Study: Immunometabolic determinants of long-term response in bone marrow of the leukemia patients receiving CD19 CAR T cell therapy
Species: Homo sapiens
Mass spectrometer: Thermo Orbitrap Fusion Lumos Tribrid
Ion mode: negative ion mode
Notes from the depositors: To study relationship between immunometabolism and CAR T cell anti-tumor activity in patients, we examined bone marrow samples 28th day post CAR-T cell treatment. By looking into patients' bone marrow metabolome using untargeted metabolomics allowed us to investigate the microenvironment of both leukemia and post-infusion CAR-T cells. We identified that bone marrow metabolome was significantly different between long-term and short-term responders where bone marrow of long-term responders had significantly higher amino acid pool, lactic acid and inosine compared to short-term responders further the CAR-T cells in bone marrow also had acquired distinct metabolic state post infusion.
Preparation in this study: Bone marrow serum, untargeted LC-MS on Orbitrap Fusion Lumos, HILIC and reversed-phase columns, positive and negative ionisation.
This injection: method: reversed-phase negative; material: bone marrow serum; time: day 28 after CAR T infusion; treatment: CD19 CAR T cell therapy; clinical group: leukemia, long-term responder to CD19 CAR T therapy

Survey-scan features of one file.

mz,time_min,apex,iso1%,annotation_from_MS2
257.1758,8.96,1.4e6,-,
247.0000,8.98,1.5e6,-,
267.1237,9.01,1.6e7,15,C14H19O5-
374.2449,9.01,4.2e6,-,
223.1340,9.01,2.3e6,-,
420.2509,9.02,1.9e6,-,
507.2237,9.03,8.8e6,28,C26H35O10-
481.2809,9.04,8.1e6,28,C26H41O8-
355.0198,9.04,1.7e6,-,
308.9980,9.04,1.7e6,-,
337.2386,9.04,1.3e6,-,
391.2855,9.06,2.2e6,-,
341.0041,9.07,2.0e6,-,
376.2258,9.08,2.8e6,22,C18H35NO5P-
279.2328,9.14,1.5e6,-,
239.1289,9.14,1.4e6,-,C13H19O4-
343.1915,9.20,2.5e6,-,C21H27O4-
355.0005,9.22,1.3e6,-,
415.0019,9.23,1.3e6,-,
293.1760,9.24,2.4e6,-,C17H25O4-
194.0822,9.26,5.8e6,-,
297.1474,9.27,1.5e6,16,
471.2425,9.33,2.1e6,28,
281.2484,9.36,2.4e6,-,
311.1689,9.39,2.7e6,-,C17H27O3S-
554.3466,9.42,1.2e6,-,
391.2854,9.48,1.7e7,25,
437.2914,9.48,2.3e6,-,C25H41O6-
459.2735,9.48,1.6e6,-,
309.2075,9.50,1.3e6,-,
378.2415,9.51,3.9e6,22,
432.3124,9.59,3.4e6,-,
471.2425,9.63,1.7e6,25,
586.3156,9.71,3.7e6,34,LPC 20:5; C28H48NO7P [M+HCOO]-
449.2549,9.73,7.7e6,26,
239.0674,9.76,5.0e6,-,C10H11N2O5-
311.2231,9.77,3.6e6,17,
562.3154,9.77,2.1e6,29,LPC 18:3; C26H48NO7P [M+HCOO]-
429.3014,9.78,5.6e6,28,
476.2786,9.78,2.1e6,-,LPE 18:2; C23H44NO7P [M-H]-
